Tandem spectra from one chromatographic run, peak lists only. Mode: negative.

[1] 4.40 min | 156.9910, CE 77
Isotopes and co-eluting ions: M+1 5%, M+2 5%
59.014,100 71.932,14

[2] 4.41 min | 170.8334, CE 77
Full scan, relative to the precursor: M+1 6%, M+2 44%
170.833,100 154.069,32

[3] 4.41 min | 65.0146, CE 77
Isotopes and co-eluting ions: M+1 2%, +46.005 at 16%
65.015,100 42.233,3

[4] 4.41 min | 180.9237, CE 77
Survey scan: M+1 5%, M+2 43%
83.025,100 180.923,19 92.977,14 59.014,14 52.024,9

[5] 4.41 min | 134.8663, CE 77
134.866,100 99.926,4 101.033,1

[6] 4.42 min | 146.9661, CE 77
61.988,100 71.050,4 45.994,2

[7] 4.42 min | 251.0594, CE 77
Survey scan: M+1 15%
228.192,100 247.823,92 82.671,89 119.205,88 98.651,80

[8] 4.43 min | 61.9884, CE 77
61.988,100 45.994,7

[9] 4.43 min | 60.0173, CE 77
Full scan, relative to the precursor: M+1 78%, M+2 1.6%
60.017,100

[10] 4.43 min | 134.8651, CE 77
134.866,100 99.926,3 56.040,1

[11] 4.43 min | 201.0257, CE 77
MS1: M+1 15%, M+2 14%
59.014,100 134.222,8 159.560,8 50.640,7 63.529,7 70.318,6 80.458,6

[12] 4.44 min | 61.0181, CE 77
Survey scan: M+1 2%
61.018,100

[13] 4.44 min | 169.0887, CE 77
169.089,100 59.892,74

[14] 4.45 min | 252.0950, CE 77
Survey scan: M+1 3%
170.092,100 153.065,46 240.154,19 119.054,17

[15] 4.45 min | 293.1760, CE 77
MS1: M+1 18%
221.155,100 236.106,62 220.147,50 192.116,8 71.014,6 193.160,4 274.879,4 63.073,3 75.890,3 221.129,2

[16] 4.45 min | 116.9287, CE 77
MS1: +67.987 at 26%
116.929,100 99.926,30 113.005,5

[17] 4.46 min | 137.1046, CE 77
137.105,100 133.945,1

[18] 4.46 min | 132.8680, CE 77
132.868,100 65.015,3 61.077,1 40.500,1 40.834,1 41.657,1

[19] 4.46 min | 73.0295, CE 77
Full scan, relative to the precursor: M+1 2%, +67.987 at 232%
73.030,100

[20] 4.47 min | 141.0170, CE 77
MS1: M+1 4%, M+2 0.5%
59.014,100 141.018,1 63.979,1 52.921,1

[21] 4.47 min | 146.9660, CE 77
61.988,100 45.994,3 71.050,2

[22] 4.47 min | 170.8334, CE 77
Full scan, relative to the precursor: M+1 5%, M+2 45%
170.833,100 154.069,14 79.002,10

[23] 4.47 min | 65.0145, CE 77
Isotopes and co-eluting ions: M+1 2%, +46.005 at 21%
65.015,100 41.481,2

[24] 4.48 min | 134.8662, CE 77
134.866,100 99.926,2 45.016,1 67.081,1 130.010,1

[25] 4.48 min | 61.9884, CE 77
61.988,100 45.994,7

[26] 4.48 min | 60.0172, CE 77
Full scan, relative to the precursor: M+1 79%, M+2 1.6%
60.017,100

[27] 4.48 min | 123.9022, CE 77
123.902,100 82.042,11 82.030,8

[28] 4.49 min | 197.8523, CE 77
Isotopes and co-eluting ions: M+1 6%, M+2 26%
61.988,100 52.557,12 176.490,11 76.892,10 57.587,10 103.176,10

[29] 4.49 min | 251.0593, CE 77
232.935,100 55.771,93 94.661,87

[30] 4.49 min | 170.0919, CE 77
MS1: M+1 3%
153.065,100 170.092,67 72.009,43 97.075,6 109.076,4

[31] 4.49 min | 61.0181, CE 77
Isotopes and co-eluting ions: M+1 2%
61.018,100

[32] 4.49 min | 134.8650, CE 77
134.866,100 102.951,1 99.925,1 91.872,1

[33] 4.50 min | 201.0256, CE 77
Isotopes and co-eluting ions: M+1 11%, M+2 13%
59.014,100 191.606,6 106.992,6 70.528,6 188.979,6 62.705,6 90.172,6

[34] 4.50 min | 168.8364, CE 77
168.836,100 82.798,25 76.995,23 72.009,23 128.621,21 61.239,21 72.397,20 98.783,20 156.666,20 94.771,20 54.188,18

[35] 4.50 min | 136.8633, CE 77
136.863,100 59.014,5 84.042,5

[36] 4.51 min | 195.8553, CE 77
61.988,100 159.229,13 50.689,12 132.376,11 150.346,11 145.929,11 114.590,11 64.277,10 53.028,10

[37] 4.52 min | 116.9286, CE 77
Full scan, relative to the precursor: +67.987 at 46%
116.929,100 99.926,40 60.984,9 65.085,7

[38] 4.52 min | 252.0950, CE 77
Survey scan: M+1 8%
170.092,100 153.065,55 213.930,23 114.060,20

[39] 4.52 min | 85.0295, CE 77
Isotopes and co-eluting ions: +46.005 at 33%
85.030,100 85.005,33

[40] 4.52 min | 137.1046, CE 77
137.105,100 90.096,1 59.923,1

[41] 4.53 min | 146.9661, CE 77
61.988,100 45.994,4 71.050,2

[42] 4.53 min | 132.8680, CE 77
132.868,100 87.665,1 77.640,1

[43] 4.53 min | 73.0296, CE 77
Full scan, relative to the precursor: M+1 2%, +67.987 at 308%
73.030,100 57.101,6

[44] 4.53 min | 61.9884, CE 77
61.988,100 45.994,6

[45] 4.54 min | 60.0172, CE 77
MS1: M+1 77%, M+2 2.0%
60.017,100

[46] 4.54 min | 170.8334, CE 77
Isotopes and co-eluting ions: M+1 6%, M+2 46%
170.833,100 154.068,14 58.911,9 123.847,8

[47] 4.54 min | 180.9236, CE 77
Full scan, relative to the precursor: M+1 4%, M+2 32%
83.025,100 180.924,21 41.015,19 112.923,18 92.977,10

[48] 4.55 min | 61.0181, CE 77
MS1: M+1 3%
61.018,100

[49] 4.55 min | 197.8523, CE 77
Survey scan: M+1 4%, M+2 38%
61.988,100 171.336,9 45.589,8 142.868,8 150.343,8 51.204,8 105.964,8 190.334,8 53.817,8 67.404,7 150.434,7

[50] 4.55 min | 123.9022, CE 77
123.902,100 82.042,9 41.015,8 100.731,7 40.207,6 63.273,6 55.198,6 52.867,5

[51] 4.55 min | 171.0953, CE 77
154.069,100 122.908,47

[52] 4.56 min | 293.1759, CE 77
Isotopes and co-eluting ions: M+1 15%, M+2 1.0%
221.155,100 236.105,63 220.147,62 192.116,8 71.014,7 221.182,5 55.937,4 103.050,3

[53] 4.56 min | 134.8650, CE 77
134.866,100 99.926,2 54.363,1

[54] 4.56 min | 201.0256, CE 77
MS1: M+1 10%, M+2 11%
59.014,100 124.505,5 157.037,5 123.291,4 133.319,4

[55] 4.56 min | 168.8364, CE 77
168.836,100 152.062,23 45.038,15 140.928,15 52.964,14

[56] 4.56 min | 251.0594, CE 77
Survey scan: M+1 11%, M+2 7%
208.663,100 92.302,95 80.608,85

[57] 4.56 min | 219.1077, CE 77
137.104,100 58.490,13 206.424,12 190.720,12 88.209,12 112.206,11 164.639,11 58.193,10

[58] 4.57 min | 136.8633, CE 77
136.863,100 90.096,8 46.002,5 94.981,4 43.032,3

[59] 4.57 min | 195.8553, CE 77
61.988,100 87.855,10 60.159,10 47.827,10 60.759,10 46.858,9

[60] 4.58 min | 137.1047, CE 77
137.105,100 90.096,1 80.907,1 46.002,1

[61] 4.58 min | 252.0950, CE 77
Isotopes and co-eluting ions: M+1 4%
170.092,100 153.066,48 105.877,22 155.577,20 80.532,20 67.577,19 54.831,19

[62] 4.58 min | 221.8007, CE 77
123.902,100 61.989,50 108.051,11

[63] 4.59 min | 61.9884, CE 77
61.988,100 45.993,6

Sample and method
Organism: Escherichia coli
MS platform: Thermo Orbitrap Exploris 240
Time: 2 h
Strain: clinical isolate
Material: bacterial cell pellet
Treatment: untreated growth control
Sample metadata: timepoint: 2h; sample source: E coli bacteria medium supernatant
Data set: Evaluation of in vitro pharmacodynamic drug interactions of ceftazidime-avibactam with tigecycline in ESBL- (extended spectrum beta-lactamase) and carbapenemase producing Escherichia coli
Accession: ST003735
